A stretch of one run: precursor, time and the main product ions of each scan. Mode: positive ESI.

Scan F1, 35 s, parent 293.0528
strong (>30%): 84.0810
medium (5-30%): 85.0849 123.0455 130.0515 136.0776 165.0571 220.0407 248.0920 248.1531 275.0464
weak (<5%): 95.0864 109.1026 119.0502 147.0452 150.0567 202.0898 228.9162 230.9846 247.1102 276.0772

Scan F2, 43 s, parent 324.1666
strong (>30%): 112.0871
medium (5-30%): 113.0913 141.1151 164.0365 166.0524 247.1127 256.9097 306.1608
weak (<5%): 85.0294 114.1037 139.0413 166.1728 186.7803 226.2520 282.9090 306.1284

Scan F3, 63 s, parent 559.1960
strong (>30%): 188.0709
medium (5-30%): 144.0826 146.0601 189.0742 205.0975
weak (<5%): 159.0936 166.0518 194.0461

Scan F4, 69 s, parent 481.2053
strong (>30%): 277.1342 302.1301 319.1511
medium (5-30%): 140.0695 259.1214 303.1312 320.1600
weak (<5%): 183.9816 232.9284 239.9565 347.8161

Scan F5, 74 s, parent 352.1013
strong (>30%): 352.1009
medium (5-30%): 190.0478
weak (<5%): 129.1551 166.0518 178.0517 230.1438 244.2722 272.9174

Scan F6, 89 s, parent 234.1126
strong (>30%): 84.9598 177.0546 179.1067 210.9510 225.9559 234.1165
medium (5-30%): 88.0222 123.0451 140.0721 147.0452 149.0621 150.0566 166.0515 175.0779 178.0523 193.9317 196.9540 211.9786 228.9643 229.9908 230.9616 230.9807

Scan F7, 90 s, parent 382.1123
strong (>30%): 220.0588 382.1108
medium (5-30%): 166.0512
weak (<5%): 77.8740 147.0457 188.0249 262.7903 290.9720 366.2089

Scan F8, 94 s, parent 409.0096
strong (>30%): 163.0390 237.0075
medium (5-30%): 135.0453 145.0300 164.0438 232.9317 255.0200
weak (<5%): 117.0344 218.9994 396.6516

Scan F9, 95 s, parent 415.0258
strong (>30%): 132.9873 163.0391
medium (5-30%): 119.0081 135.0451 145.0303 164.0449 225.0164 234.9835 265.0836 283.0237
weak (<5%): 117.0346 133.9917 145.0481 166.0509 172.9839 223.0187 252.9958 259.0204 380.6632 415.0313

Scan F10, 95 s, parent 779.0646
strong (>30%): 163.0391 237.0069 454.9989
medium (5-30%): 131.0034 150.9938 158.9988 177.0098 218.9966 238.0145 255.0173 264.9868 273.0333 409.0084 436.9968
weak (<5%): 145.0300 164.0439 184.9780 220.9995 293.0365 311.0479 427.0232 456.0077

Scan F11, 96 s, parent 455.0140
strong (>30%): 163.0391 237.0070 255.0177 273.0279
medium (5-30%): 218.9999 238.0132 256.0249 321.0344 339.0430
weak (<5%): 135.0452 145.0298 150.9925 164.0438 184.9776 202.9884 208.0632 211.0301 232.0991 275.0259 278.1045 295.0156 373.1444

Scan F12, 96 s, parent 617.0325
strong (>30%): 163.0390 237.0070 454.9981
medium (5-30%): 84.0815 131.0032 132.9821 135.0450 145.0297 149.0135 150.9918 158.9986 164.0438 177.0095 208.9982 218.9996 220.9995 255.0208 264.9868 273.0323 283.0006 322.9960 436.9923

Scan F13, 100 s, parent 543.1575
strong (>30%): 138.0550 166.0500 194.0449
medium (5-30%): 109.0408 110.0614 126.0678 127.0501 128.0356 139.0410 139.0597 164.0356 165.0659 167.0556 170.0559 178.0529 188.0694 193.0635 195.0511 212.0556 447.3554
weak (<5%): 83.0611 123.0454

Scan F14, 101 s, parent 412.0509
strong (>30%): 136.0619 162.0412 185.0421 240.0183 264.0178 281.0992 282.0283 306.0279 366.0507
medium (5-30%): 120.0665 176.0344 194.0148 200.9798 219.0223 222.0097 224.0251 237.0301 265.0237 294.0318 324.0413 367.0597 384.0680

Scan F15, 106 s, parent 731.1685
strong (>30%): 231.0114 377.0916
medium (5-30%): 147.0460 169.0284 232.0194 377.0504 378.0944
weak (<5%): 83.0535 111.0522 151.0690 215.0554 267.8071 348.0920 394.8488 558.4000

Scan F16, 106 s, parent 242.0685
strong (>30%): 196.0605 209.0320 224.0556
medium (5-30%): 98.9755 138.0551 158.9967 166.0500 181.0366 194.0086 197.0643 225.0590
weak (<5%): 102.0920 116.9872 124.0394 153.0440 168.0683 177.0095 180.1033 194.0477 210.0385 224.0245 242.0682

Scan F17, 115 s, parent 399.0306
strong (>30%): 147.0441
medium (5-30%): 119.0081 119.0492 132.0445 132.9873 148.0475 178.0504 209.0188 234.9830
weak (<5%): 85.0292 91.0551 101.0603 111.0448 129.0563 133.0489 267.0277

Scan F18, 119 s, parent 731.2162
strong (>30%): 178.0499
medium (5-30%): 150.0551 166.0500 179.0533 194.0449 196.0605 212.0554
weak (<5%): 124.0395 195.0484 197.0642

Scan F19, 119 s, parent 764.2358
strong (>30%): 166.0500 194.0448 212.0554
medium (5-30%): 85.0285 167.0534 195.0483 213.0588
weak (<5%): 97.0284 110.0601 123.0440 127.0389 138.0550 294.0280 447.3467

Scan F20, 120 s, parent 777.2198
strong (>30%): 166.0500 194.0449 196.0605 212.0554 224.0555
medium (5-30%): 137.0472 153.0545 167.0535 181.0370 195.0484 197.0638 225.0593 242.0659
weak (<5%): 95.0491 110.0600 122.0600 123.0441 138.0551 213.0590 243.0692 447.3466

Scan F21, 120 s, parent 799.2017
strong (>30%): 185.0421 231.0476 426.1008
medium (5-30%): 186.0457 191.0552 203.0526 396.0903 427.1040
weak (<5%): 166.0502 169.0470 209.9851 218.0427 232.0508 246.0371 266.9820 397.0938 409.0988 428.1078 495.0848

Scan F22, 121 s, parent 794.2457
strong (>30%): 196.0605 224.0555 242.0659
medium (5-30%): 166.0500 181.0369 194.0449 197.0639 212.0554 225.0593 243.0691
weak (<5%): 85.0285 137.0472 153.0545 447.3464

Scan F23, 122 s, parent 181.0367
strong (>30%): 113.9637 163.0390 166.0136 181.0370
medium (5-30%): 95.0127 131.9744 135.0439 137.0114 141.9587 145.0284 146.0167 159.9693 164.0441 167.0171
weak (<5%): 90.9478 97.9914 111.9683 116.0019 136.0759 139.9839 140.0702 165.0424

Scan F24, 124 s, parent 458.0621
strong (>30%): 254.0336 270.0282 272.0442 294.0281 312.0385
medium (5-30%): 84.9606 98.9765 116.9874 144.9827 162.9940 219.0180 226.0424 237.0283 252.0186 255.0378 273.0525 282.0287 288.0385 292.0128 295.0324 310.0229 313.0471

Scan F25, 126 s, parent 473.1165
strong (>30%): 248.0528
medium (5-30%): 84.9599 224.0264 242.0377 249.0602 252.0220 270.0286 280.0114
weak (<5%): 83.0108 160.0383 184.0756 240.0199 262.0049 268.0172 427.0518

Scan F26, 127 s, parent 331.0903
strong (>30%): 84.9598 250.0022 268.0127 286.0231
medium (5-30%): 102.9703 166.0477 194.0126 198.0073 208.9998 212.0230 224.0231 227.0103 236.0033 240.0182 242.0337 248.0031 258.0284 263.9976 269.0161 288.0860 304.0334
weak (<5%): 267.9862

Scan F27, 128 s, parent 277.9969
strong (>30%): 84.9598
medium (5-30%): 102.9703 120.9808 277.9965
weak (<5%): 86.0965 240.0184 258.0286

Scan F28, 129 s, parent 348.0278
strong (>30%): 181.9899 209.9849 239.9959 255.9902 265.9743
medium (5-30%): 90.9477 95.0492 128.9634 151.9794 164.0343 210.9874 212.0011 212.9852 221.9851 225.9800 230.9950 237.9797 243.9787 283.9847 285.9853 307.0005 325.0114

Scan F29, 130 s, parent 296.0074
strong (>30%): 84.9598 256.0196
medium (5-30%): 102.9703 120.9808 200.0298 240.0183 246.0355 274.0297 277.9969 296.0074
weak (<5%): 95.0489 198.0342 201.0381 215.0228 218.0403 222.9922 232.9282 241.0021 250.9390 254.0231 258.0285 268.0121

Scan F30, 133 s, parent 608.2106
strong (>30%): 203.0816
medium (5-30%): 157.0763 170.0814 177.0570 204.0881 355.1347 372.1557 373.1650
weak (<5%): 118.0872 130.0668 155.0606

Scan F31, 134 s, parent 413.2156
strong (>30%): 413.2156
weak (<5%): 109.0655 120.0825 140.0693 147.0450 301.1431

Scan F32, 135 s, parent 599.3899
strong (>30%): 102.0914 599.3911
medium (5-30%): 84.0817 123.1181 184.1723 216.1267 298.2042 385.2724 391.2225 405.6554 416.2323
weak (<5%): 94.8701 136.0066 202.1087 335.0461 552.8885

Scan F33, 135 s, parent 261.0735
strong (>30%): 90.9768 163.0413 237.9120 261.0735
medium (5-30%): 84.9607 102.9710 121.0658 128.0720 152.0722 197.0144

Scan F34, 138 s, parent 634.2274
strong (>30%): 149.0598 209.0810
medium (5-30%): 93.0345 106.0424 121.0649 125.0613 153.0909 177.0548 181.0861 198.0524 210.0844 216.0633 473.1505
weak (<5%): 91.0551 150.0646 178.0594 182.0910

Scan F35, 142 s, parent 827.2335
strong (>30%): 185.0421 231.0475 379.0875 409.0981 410.1030
medium (5-30%): 95.0104 96.0182 97.0261 113.0210 125.0210 127.0366 128.0446 141.0522 157.0473 169.0472 186.0495 218.0414 230.0424 246.0372 260.0526 380.0922 440.1163

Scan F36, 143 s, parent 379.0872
strong (>30%): 97.0262 113.0210 141.0525 152.0568 169.0473
medium (5-30%): 83.0104 95.0104 96.0182 111.0427 125.0211 127.0366 128.0459 138.0565 139.0384 157.0472 362.1887 379.0877
weak (<5%): 110.0348 123.0431 185.0435 200.0333 216.0289

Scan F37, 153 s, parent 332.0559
strong (>30%): 84.9598 268.0126 286.0231
medium (5-30%): 102.9703 240.0177 250.0019 258.0283 269.0160 287.0259
weak (<5%): 120.9809 121.0649 166.0494

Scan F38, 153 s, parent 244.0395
strong (>30%): 198.0075
medium (5-30%): 179.9969 199.0107 216.0182
weak (<5%): 123.0812 152.0040 181.0025 197.9819 221.0267

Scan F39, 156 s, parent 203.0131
strong (>30%): 139.9822 141.0278 150.0313
medium (5-30%): 84.9599 118.0246 126.0678 127.0286 159.0387 162.0097 198.0097
weak (<5%): 109.0410 127.0516 132.0207 143.9982

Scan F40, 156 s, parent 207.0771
strong (>30%): 84.9599 166.0500
medium (5-30%): 102.9703 125.9863 143.9969 167.0535
weak (<5%): 120.9809 149.0599

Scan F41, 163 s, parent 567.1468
strong (>30%): 138.0551 166.0500
medium (5-30%): 110.0601 167.0533 194.0449
weak (<5%): 95.0500 122.0614 123.0453 127.0407

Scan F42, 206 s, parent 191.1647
strong (>30%): 105.9631 107.9598 116.9662 128.0193 133.0649 139.9823 165.0638 167.9769
medium (5-30%): 100.0252 105.0700 133.1026 140.0309 146.0315 149.9542 154.9702 168.0255 168.9797 169.9623 169.9759
weak (<5%): 110.0096 140.9837 151.9512

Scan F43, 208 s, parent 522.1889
strong (>30%): 399.1187
medium (5-30%): 89.0607 219.1190 295.1104 339.1041 367.0959 369.1128 400.1295
weak (<5%): 84.0816 96.9207 133.0872 148.0350 154.8584 177.0580 186.8627 224.1398

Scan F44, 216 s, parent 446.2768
strong (>30%): 136.0619 446.2766
medium (5-30%): 137.0663
weak (<5%): 109.1013

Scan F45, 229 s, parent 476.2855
strong (>30%): 152.0568
medium (5-30%): 109.1025 476.2872
weak (<5%): 95.0861 153.0619 173.1194

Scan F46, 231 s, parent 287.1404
strong (>30%): 90.9767 175.0155
medium (5-30%): 84.9606 165.1159 176.0193 220.9381 222.9031 231.0786 240.9096
weak (<5%): 123.1182 124.0882 166.0992 202.1093 232.0841 237.9118 242.9093

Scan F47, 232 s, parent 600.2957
strong (>30%): 453.2420 454.2449
medium (5-30%): 116.0165 231.0435 242.1209 282.1518 344.1401 350.2151 368.2254 384.1713 455.2417 525.2629
weak (<5%): 81.0700 93.0699 107.0856 109.1013 162.0221 224.1105 275.2001 324.1988 351.2222 453.1809

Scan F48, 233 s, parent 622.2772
strong (>30%): 493.2345 622.2770
medium (5-30%): 203.0458 221.0534 251.0680 278.0745 347.1710 349.1810 350.1906 475.2247 494.2379 495.2440 577.2686 604.2794 605.2698
weak (<5%): 167.0452 191.0444 279.0611 296.0868 349.1422 374.2167 418.2088

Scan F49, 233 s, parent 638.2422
strong (>30%): 312.0499 638.2431
medium (5-30%): 201.0212 211.0425 219.0325 222.0583 240.0694 255.0333 267.0313 268.0644 294.0446 330.0671 331.1570 346.0432 349.1698 350.1769 365.1524 383.1586 509.2009 563.2224
weak (<5%): 157.0297 384.1645

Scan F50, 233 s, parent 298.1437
strong (>30%): 177.0547 298.1428
medium (5-30%): 105.0699 145.0303 178.0606 232.9320
weak (<5%): 81.0705 84.9603 95.0861 109.1022 146.0332 204.9353 233.9352 250.9419 256.2658

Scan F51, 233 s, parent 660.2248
strong (>30%): 660.2249
medium (5-30%): 106.0661 205.2388 241.9108 268.7267 277.0144 305.2148 334.0375 352.0471 386.0358 531.1888 532.1927
weak (<5%): 156.8831 499.4184

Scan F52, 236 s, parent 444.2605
strong (>30%): 152.0569 426.2495
medium (5-30%): 136.0619 288.1852 427.2532 444.2596
weak (<5%): 81.0704 119.0867 123.0807 153.0620 184.0757 210.1519 232.9318 395.0820

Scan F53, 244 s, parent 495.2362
strong (>30%): 137.0599 277.1795 295.1904 351.2167
medium (5-30%): 81.0707 111.0454 138.0649 147.1187 203.1828 231.1752 249.1850 278.1874 296.1981 352.2270 383.2440
weak (<5%): 113.0008 121.1019 135.1179 175.1142 179.1088 250.1920 384.2516

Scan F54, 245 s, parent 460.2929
strong (>30%): 136.0618
medium (5-30%): 113.0000 137.0665 169.0261 275.2002 349.2375 460.2924
weak (<5%): 81.0707 93.0707 95.0864 105.0710 109.1025 119.0869 121.0659 133.0666 133.1026 173.1195 257.1947 276.2077 293.2150 324.8981 443.2278

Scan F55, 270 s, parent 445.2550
strong (>30%): 105.0699 133.0649 188.1434
medium (5-30%): 119.0870 143.0874 161.1349 189.1466 335.2636 368.2066
weak (<5%): 81.0706 95.0863 113.0008 171.1185 279.1269 308.1886

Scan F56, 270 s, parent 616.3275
strong (>30%): 469.2729 470.2758
medium (5-30%): 81.0706 231.0457 256.1406 358.1616 366.2538 384.2617 469.2097
weak (<5%): 83.0610 94.0248 95.0859 106.0033 117.0918 119.0867 197.1362 309.1934 541.3036

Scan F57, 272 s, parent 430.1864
strong (>30%): 133.0650 430.1838
medium (5-30%): 80.9484 89.0602 90.9775 134.0693 158.9663 169.0277 226.9541 414.1628
weak (<5%): 177.9316 196.2185 222.8109 330.8296

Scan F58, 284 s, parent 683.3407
strong (>30%): 166.0500 178.0499
medium (5-30%): 95.0493 109.1012 167.0533 194.0448 195.0526 275.2002
weak (<5%): 81.0708 85.0293 95.0864 122.0612 123.0455 138.0571 139.1132 147.1187 150.0572 179.0558 196.0614 293.2149 357.1132 447.3542

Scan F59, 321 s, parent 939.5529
strong (>30%): 556.1963 557.1984 629.2250 630.2278
medium (5-30%): 497.1824 498.1851 558.1973 569.2034 631.2277 661.2512 662.2528
weak (<5%): 496.1833 499.1925 524.1801 525.1836 556.0707 557.1193 570.2079 597.2039 598.2168 629.1257 663.2560

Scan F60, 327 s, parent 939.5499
strong (>30%): 556.1960 557.1983 629.2251 630.2282
medium (5-30%): 497.1823 498.1823 558.1967 569.2031 597.2009 631.2271 661.2510 662.2537
weak (<5%): 524.1809 525.1835 556.0715 556.1123 570.2078 573.2567 587.2264 598.2179 629.1256 663.2518

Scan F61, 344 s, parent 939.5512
strong (>30%): 556.1953 557.1953 629.2255 630.2287 661.2519 662.2547
medium (5-30%): 497.1797 498.1927 501.2322 524.1801 558.2072 569.2042 570.2198 573.2493 574.2600 597.2007 598.2165 631.2253 645.2359 663.2653
weak (<5%): 525.1740 529.2126

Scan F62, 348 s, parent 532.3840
strong (>30%): 213.0759
medium (5-30%): 121.0649 139.0770 143.0162 149.0600 167.0703 185.0808 195.0653 211.0634 214.0796 269.1383
weak (<5%): 85.0293 123.0802 127.0407 145.0514 177.0553 193.0522 212.0646 270.1412 343.2175 399.2801 447.3480

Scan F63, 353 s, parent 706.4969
strong (>30%): 383.1409 439.2032 495.2659 551.3282 607.3912
medium (5-30%): 327.0776 384.1442 440.2065 496.2690 552.3317 608.3945 663.4537 664.4572
weak (<5%): 328.0812 497.2724 553.3354 609.3982

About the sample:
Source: Zea mays
Instrument: Q-Exactive
Preparation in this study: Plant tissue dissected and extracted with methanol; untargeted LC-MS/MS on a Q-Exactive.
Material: corn plant tissue
Extract: methanol
Treatment: untreated control
Data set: Corn-Bacillus Interaction V
